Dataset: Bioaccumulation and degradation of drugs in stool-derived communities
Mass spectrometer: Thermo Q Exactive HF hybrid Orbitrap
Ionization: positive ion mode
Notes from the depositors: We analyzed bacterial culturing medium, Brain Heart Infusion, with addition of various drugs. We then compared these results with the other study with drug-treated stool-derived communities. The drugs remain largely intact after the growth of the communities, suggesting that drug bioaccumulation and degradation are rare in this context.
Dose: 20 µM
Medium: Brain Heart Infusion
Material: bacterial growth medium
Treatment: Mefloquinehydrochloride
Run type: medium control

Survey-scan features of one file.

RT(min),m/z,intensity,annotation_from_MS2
0.42,138.9954,1.1e7,
0.42,154.9903,5.9e6,
0.42,193.1701,5.1e6,
0.43,211.1442,1.2e8,
0.43,197.1286,5.1e7,
0.43,110.0203,3.3e7,
0.43,328.9156,2.5e7,
0.43,352.0957,1.7e7,
0.43,287.8890,1.4e7,
0.43,102.1281,1.0e7,C6H16N+
0.43,345.0535,8.4e6,
0.43,265.0973,8.3e6,
0.43,111.0919,8.1e6,
0.43,60.0450,7.3e6,
0.43,180.1020,6.7e6,
0.43,167.1180,6.4e6,
0.43,305.8995,5.8e6,
0.43,84.0812,5.7e6,
0.44,245.1286,8.3e7,
0.44,105.0372,1.1e7,
0.44,229.1007,2.3e7,C10H17N2O2S+
0.44,156.1020,8.1e6,C8H14NO2+
0.44,144.0478,7.4e6,
0.44,284.1395,5.5e6,
0.45,152.0707,9.6e6,C8H10NO2+
0.45,153.1023,1.2e7,C8H13N2O+
0.45,165.1024,1.2e7,C9H13N2O+
0.45,338.0799,6.4e6,
0.46,114.0916,4.9e6,
0.47,139.0867,2.7e7,C7H11N2O+
0.47,144.9822,1.8e7,
0.47,142.0864,1.0e7,
0.47,132.1020,1.3e7,
0.47,96.0447,6.7e6,
0.50,241.1547,1.1e7,C12H21N2O3+
0.50,125.0711,5.1e6,C6H9N2O+
0.51,202.1438,7.0e6,C10H20NO3+
0.52,139.0866,3.4e7,C7H11N2O+
0.52,93.0372,1.5e7,
0.52,110.0203,1.1e7,
0.53,195.1129,1.1e7,C10H15N2O2+
0.53,227.1391,7.7e6,C11H19N2O3+
0.53,98.5124,6.6e6,
0.53,79.0216,3.1e7,
0.53,86.0605,2.2e7,C4H8NO+
0.53,430.2009,1.2e7,C19H32N3O6S+
0.54,114.0552,7.1e6,
0.55,100.0760,1.2e8,
0.55,81.0174,2.3e7,
0.55,118.0865,8.8e6,
0.55,219.9726,5.4e7,
0.55,178.9460,1.8e7,
0.55,261.1235,1.3e7,cyclo(tyrosyl-prolyl); C14H16N2O3 [M+H]+
0.55,257.1431,5.0e6,C11H21N4OS+
0.55,361.0483,4.9e6,
0.56,126.4943,5.7e6,
0.57,287.1966,5.2e6,
0.58,79.0216,5.1e9,
0.58,256.9600,7.1e7,
0.59,144.9879,2.8e7,
0.59,101.0035,5.1e6,
0.60,80.0211,5.3e7,
0.60,157.0352,8.6e8,C4H13O2S2+
0.60,79.0346,3.6e7,
0.60,63.9982,2.8e7,
0.60,158.0346,1.4e7,
0.62,120.0480,1.2e7,
0.62,254.9646,5.0e6,
0.63,79.0216,5.4e9,
0.63,61.0112,2.5e7,
0.63,123.0555,9.7e7,Nicotinamide; C6H6N2O [M+H]+
0.63,154.0863,5.1e6,
0.66,273.9501,5.4e6,
0.67,81.0175,2.0e8,
0.67,110.0603,3.4e7,C6H8NO+
0.67,183.1128,6.2e6,C9H15N2O2+
0.67,79.0216,5.3e9,
0.68,261.1234,1.8e7,cyclo(tyrosyl-prolyl); C14H16N2O3 [M+H]+
0.69,199.1078,7.6e6,
0.69,79.0216,2.2e9,
0.69,126.0551,8.2e6,C6H8NO2+
0.69,169.0972,7.5e6,C8H13N2O2+
0.69,167.0815,5.7e6,C8H11N2O2+
0.69,218.1387,4.9e6,C10H20NO4+
0.71,81.0175,9.7e7,
0.72,81.0174,6.9e7,
0.72,86.0605,3.1e7,
0.72,146.0812,2.3e7,
0.72,155.0815,7.2e6,
0.74,144.9822,7.3e6,
0.74,193.1700,9.4e6,C12H21N2+
0.75,98.0604,6.2e6,
0.76,80.0250,2.0e7,
0.77,179.1544,1.3e7,
0.77,98.0604,6.9e6,
0.77,182.1289,5.8e6,C9H16N3O+
0.79,314.2076,9.5e6,
0.79,182.9852,2.9e7,
0.79,185.0970,5.1e6,
0.80,110.0203,6.0e6,
0.81,140.0707,9.3e6,C7H10NO2+
0.81,213.1387,8.4e6,C14H17N2+
0.81,165.1388,2.7e7,C10H17N2+
0.81,151.1231,1.2e7,C9H15N2+
0.81,191.1544,9.6e6,C12H19N2+
0.83,293.1133,7.1e6,
0.83,141.9587,8.1e6,
0.83,250.1164,7.1e6,
0.84,199.1231,1.1e7,C13H15N2+
0.84,157.0973,5.9e6,C7H13N2O2+
0.86,151.1231,2.7e7,C9H15N2+
0.86,185.0922,6.7e6,
0.87,298.0970,7.8e7,5'-methylthioadenosine; C11H15N5O3S [M+H]+
0.87,211.1078,1.2e7,C10H15N2O3+
0.88,228.1344,5.7e7,C10H18N3O3+
0.88,213.1235,4.9e6,C10H17N2O3+
0.91,243.1341,8.4e6,C11H19N2O4+
0.92,185.1074,9.7e6,C12H13N2+
0.93,379.1239,5.4e8,
0.93,79.0217,9.1e7,
0.93,94.7796,6.4e6,
0.94,620.2667,1.5e7,
0.94,88.1124,5.1e6,
0.96,220.1180,5.1e7,pantothenic acid; C9H17NO5 [M+H]+
0.96,183.0915,7.6e6,
0.97,124.0871,7.4e6,C6H10N3+
0.98,79.0217,6.8e7,
0.99,242.1499,5.8e7,
1.00,199.1078,2.9e7,C9H15N2O3+
1.00,225.1234,1.0e7,C11H17N2O3+
1.00,264.1319,7.8e6,
1.00,132.1020,2.0e7,C6H14NO2+
1.00,175.1078,1.0e7,
1.00,86.0968,5.8e6,C5H12N+
1.00,118.0865,5.5e6,
1.00,255.0063,5.3e6,
1.01,411.2603,1.9e7,C20H35N4O5+
1.01,185.0921,1.1e7,C8H13N2O3+
1.01,330.2024,9.2e6,C15H28N3O5+
1.01,427.2551,5.8e6,C20H35N4O6+
1.02,276.1343,6.0e6,C14H18N3O3+
1.03,124.0395,3.3e7,C6H6NO2+
1.04,88.1125,5.5e6,
1.05,214.1186,1.0e7,C9H16N3O3+
1.06,124.0871,7.1e6,C6H10N3+
1.07,227.1027,2.7e7,
1.07,102.1280,1.2e7,C6H16N+
1.07,140.0819,6.8e6,C6H10N3O+
1.09,79.0217,6.5e7,
1.09,124.0871,7.5e6,C6H10N3+
1.09,209.0921,5.9e6,C10H13N2O3+
1.10,590.2199,6.7e6,
1.10,623.2123,5.6e6,
1.10,74.0969,4.9e6,
1.11,137.1074,1.9e7,C8H13N2+
1.11,195.1493,5.3e6,C11H19N2O+
1.11,150.0775,5.5e6,
1.14,170.0812,2.2e7,pyridoxine; C8H11NO3 [M+H]+
1.14,226.1187,1.6e7,C10H16N3O3+
1.14,178.1339,1.1e7,C10H16N3+
1.14,184.1081,1.1e7,C8H14N3O2+
1.14,124.0871,8.6e6,C6H10N3+
1.14,181.0972,8.3e6,C9H13N2O2+
1.14,171.0764,6.3e6,
1.14,88.1125,5.5e6,
1.15,212.1030,6.3e7,C9H14N3O3+
1.15,79.0217,5.1e7,
1.15,195.0765,2.4e7,
1.19,245.0955,5.9e7,C10H17N2O3S+
1.20,137.1074,4.0e7,C8H13N2+
1.20,290.1533,5.0e6,C12H24N3O3S+
1.22,149.1074,9.3e6,C9H13N2+
1.22,88.1125,6.6e6,
1.24,79.0217,5.0e7,
1.24,276.1344,3.9e7,C14H18N3O3+
1.24,88.1125,5.1e6,
1.25,228.1344,8.3e6,C10H18N3O3+
1.27,86.0604,1.1e7,C4H8NO+
1.27,147.0764,9.6e6,
1.29,206.1024,1.3e7,C8H16NO5+
1.29,79.0217,3.9e7,
1.30,124.0871,1.0e7,C6H10N3+
1.32,183.1129,7.9e6,
1.32,167.1180,5.4e6,C9H15N2O+
1.34,79.0217,3.7e7,
1.37,123.0919,2.9e7,C7H11N2+
1.37,118.0865,7.3e6,
1.38,227.1027,2.6e7,
1.40,196.1697,2.0e7,C12H22NO+
1.40,135.0918,7.9e6,
1.40,427.2553,6.5e6,C20H35N4O6+
1.41,234.0850,5.7e6,
1.43,212.1030,6.3e7,C9H14N3O3+
1.43,158.0812,3.2e7,C7H12NO3+
1.45,163.1329,7.4e6,
1.49,79.0217,3.2e7,
1.53,184.0639,3.3e7,C5H14NO4S+
1.53,245.0956,3.2e7,C10H17N2O3S+
1.55,79.0217,2.8e7,
1.56,124.0871,1.1e7,C6H10N3+
1.57,109.0763,1.8e7,C6H9N2+
1.57,88.1125,1.4e7,C5H14N+
1.57,226.1187,1.3e7,C10H16N3O3+
1.60,137.0652,1.5e7,
1.62,328.1868,8.6e6,C15H26N3O5+
1.63,136.0618,3.9e8,C5H6N5+
1.63,243.1341,5.8e7,
1.63,79.0217,2.9e7,
1.63,485.2609,9.0e6,
1.64,378.1886,1.0e7,
1.64,102.1280,1.0e7,C6H16N+
1.64,137.0589,7.8e6,
1.64,153.1023,6.5e6,C8H13N2O+
1.64,88.1125,6.3e6,
1.65,79.0217,2.5e7,
1.65,136.0618,3.5e8,C5H6N5+
1.66,105.0702,2.6e7,C8H9+
1.66,122.0966,2.1e7,
1.67,194.1653,6.5e6,C11H20N3+
1.67,186.0874,5.1e6,C7H12N3O3+
1.67,219.0799,1.4e7,C8H15N2O3S+
1.68,272.1004,1.2e7,
1.69,102.1281,1.2e7,C6H16N+
1.70,137.0458,1.8e8,
1.70,164.0819,2.8e7,C8H10N3O+
1.70,206.1024,1.1e7,C8H16NO5+
1.70,74.0969,5.8e6,
1.71,404.1427,3.4e7,
1.71,60.0450,5.3e6,
1.72,268.1040,4.7e8,
1.72,200.1030,9.5e6,C8H14N3O3+
1.72,183.0764,6.4e6,
1.72,67.0252,5.5e6,
1.72,250.1047,1.0e7,
1.72,95.0607,9.0e6,
1.72,269.1014,4.9e6,
1.73,223.1441,5.0e6,C12H19N2O2+
1.74,60.0449,5.9e6,
1.74,79.0217,2.1e7,
1.75,95.0607,1.6e7,
1.75,228.1221,6.3e6,
1.76,114.0664,1.3e9,
1.76,227.1251,2.9e8,C8H15N6O2+
1.76,115.0697,5.7e7,
1.76,84.0812,8.8e6,C5H10N+
1.76,115.0634,1.4e7,
1.76,117.0852,7.6e6,
1.76,99.0920,6.6e6,C5H11N2+
1.77,129.1023,1.4e7,C6H13N2O+
1.77,172.1193,6.7e6,C6H14N5O+
1.78,214.0897,4.3e7,
1.78,105.1106,4.2e7,
1.78,102.1281,1.5e7,C6H16N+
1.78,86.0968,1.1e7,
1.78,84.0812,9.9e6,C5H10N+
1.78,88.1125,7.5e6,
1.80,104.1072,2.2e9,C5H14NO [M]+
1.81,132.1020,9.4e6,
1.82,104.1072,2.7e9,C5H14NO [M]+
1.82,113.1637,1.9e7,
1.82,167.0928,9.5e6,
1.82,105.1044,9.4e6,
1.82,167.1179,5.6e6,
1.83,188.1282,5.0e6,
1.84,104.1271,1.0e7,
1.85,124.0871,1.1e7,C6H10N3+
1.85,139.0866,5.3e6,C7H11N2O+
1.86,409.2447,6.0e6,C20H33N4O5+
1.87,140.0819,8.1e6,
1.87,211.1191,6.8e6,C9H15N4O2+
1.87,156.0769,4.8e6,C6H10N3O2+
1.88,194.1653,1.8e7,C11H20N3+
1.88,79.0217,1.7e7,
1.90,166.0725,1.5e7,
1.90,124.0871,1.4e7,C6H10N3+
1.90,277.1185,1.2e7,
1.90,602.2647,7.3e6,C29H40N5O7S+
1.90,340.1870,6.8e6,
1.90,154.0724,1.4e7,C5H7N5O [M+H]+
1.90,85.1326,1.3e7,
1.90,358.2702,1.0e7,
1.90,314.1712,8.5e6,C14H24N3O5+
1.90,88.0761,5.6e6,
1.91,292.1293,1.1e7,C14H18N3O4+
1.91,156.1133,6.3e6,C7H14N3O+
1.92,85.1326,4.3e7,
1.92,132.1020,1.0e7,C6H14NO2+
1.93,229.1184,8.0e7,C10H17N2O4+
1.93,279.1705,2.2e7,
1.93,457.2296,1.6e7,C20H33N4O8+
1.93,174.1126,1.0e7,C8H16NO3+
1.94,121.0650,9.7e6,C8H9O+
1.95,316.1293,2.0e7,
1.95,376.2233,1.4e7,
1.96,74.0718,1.9e7,
1.97,255.1704,1.6e7,C13H23N2O3+
1.97,183.1129,1.3e7,
1.97,209.1285,1.0e7,C11H17N2O2+
1.97,126.0663,6.1e6,
1.98,130.0975,2.2e8,C5H12N3O+
1.98,74.0717,3.8e7,
1.98,194.1652,1.5e7,C11H20N3+
1.98,70.0656,1.5e7,
1.98,344.2545,1.3e7,
1.98,90.0917,5.2e6,
1.99,112.0871,2.6e7,
1.99,70.0656,2.3e7,
1.99,289.1546,8.0e6,C16H21N2O3+
1.99,211.1441,7.4e6,
2.00,251.1502,2.5e8,
2.01,496.2768,3.9e7,C23H38N5O7+
2.01,127.1231,1.7e7,
2.01,84.0812,7.3e6,C5H10N+
2.01,124.0871,6.4e6,C6H10N3+
2.02,112.0508,5.1e7,
2.02,237.1233,5.2e6,C12H17N2O3+
2.03,308.1717,2.1e7,
2.03,342.2389,1.2e7,diprotin A; C17H31N3O4 [M+H]+
2.03,317.1344,9.2e6,C13H21N2O7+
2.03,180.1495,7.0e6,C10H18N3+
2.03,356.2293,6.5e6,
2.04,245.1860,1.6e8,C12H25N2O3+
2.04,473.2762,3.3e7,C25H37N4O5+
2.04,889.4820,1.2e7,
2.05,74.0605,3.2e7,
2.06,265.1548,7.8e6,
2.06,318.2176,6.2e6,
2.06,285.1347,2.2e7,
2.07,237.1347,7.6e6,C11H17N4O2+
2.08,269.1068,1.4e7,C11H17N4O2S+
2.08,308.1718,1.4e7,
2.08,242.1136,6.5e6,C10H16N3O4+
2.08,636.3393,5.0e6,C34H46N5O7+
2.09,279.1704,2.5e7,
2.09,261.0905,1.3e7,C10H17N2O4S+
2.09,330.2389,7.5e6,
2.10,318.1813,5.6e6,
2.10,505.3023,9.9e6,
2.11,427.2917,2.2e7,C21H39N4O5+
2.11,137.0459,9.0e6,
2.11,263.1424,7.0e6,C11H23N2O3S+
2.12,235.1188,1.4e9,
2.12,160.1333,1.9e7,C8H18NO2+
2.12,661.4036,6.3e6,C32H53N8O7+
2.12,230.1135,5.0e6,
2.13,237.1345,2.5e7,C11H17N4O2+
2.13,236.1163,1.8e7,
2.13,132.1020,1.0e7,C6H14NO2+
2.13,469.2308,9.2e6,C22H29N8O4+
2.13,111.0442,6.2e6,C6H7O2+
2.13,627.3502,2.7e7,
2.15,270.1925,6.8e7,C12H24N5O2+
2.15,111.0443,2.1e7,C6H7O2+
2.15,60.0562,1.6e7,
2.15,116.0821,1.2e7,C4H10N3O+
2.15,304.1768,4.9e6,
2.16,146.1176,8.8e6,C7H16NO2+
2.17,439.2916,2.0e7,C22H39N4O5+
2.17,328.2231,1.0e7,
2.17,229.0971,6.0e6,C13H13N2O2+
2.17,195.1129,5.4e6,C10H15N2O2+
2.17,491.2867,3.8e7,
2.17,231.1125,1.2e7,
2.18,316.2231,4.9e6,C15H30N3O4+
2.19,242.1863,5.8e7,C12H24N3O2+
2.19,362.2079,5.7e6,
2.20,118.0865,4.8e6,
2.20,152.0567,1.3e8,C5H6N5O+
2.20,397.2083,6.2e7,C18H29N4O6+
2.20,304.1767,3.3e7,
2.20,558.3289,2.2e7,
2.20,627.3723,7.6e6,
2.20,382.2198,6.6e6,
2.21,231.1703,1.1e8,C11H23N2O3+
2.21,288.1488,1.1e7,
2.21,304.1659,5.4e6,
2.22,530.2977,3.7e7,C27H40N5O6+
2.22,265.1547,1.3e7,Valylphenylalanine; C14H20N2O3 [M+H]+
2.22,300.1554,1.0e7,C13H22N3O5+
2.23,256.1768,2.1e7,C11H22N5O2+
2.23,301.1296,9.5e6,C15H17N4O3+
2.24,212.1030,2.2e7,C9H14N3O3+
2.24,393.2231,7.8e6,C17H33N2O8+
2.24,295.1652,5.0e6,C15H23N2O4+
2.25,192.0866,4.9e7,C7H14NO5+
2.25,217.0971,7.5e6,
2.26,263.1425,6.2e6,
2.26,254.1609,1.1e9,
2.26,255.1585,1.3e7,
2.26,63.5395,1.2e7,
2.26,195.1128,1.1e7,C10H15N2O2+
2.26,63.5406,8.7e6,
2.26,279.1374,5.0e6,C11H23N2O4S+
2.27,209.1032,1.2e8,C9H13N4O2+
2.27,276.1706,1.2e7,C15H22N3O2+
2.28,129.1023,2.9e7,
2.28,328.2230,2.5e7,
2.28,121.0840,1.2e7,
2.28,461.2428,5.6e6,
2.28,385.2446,1.2e8,C18H33N4O5+
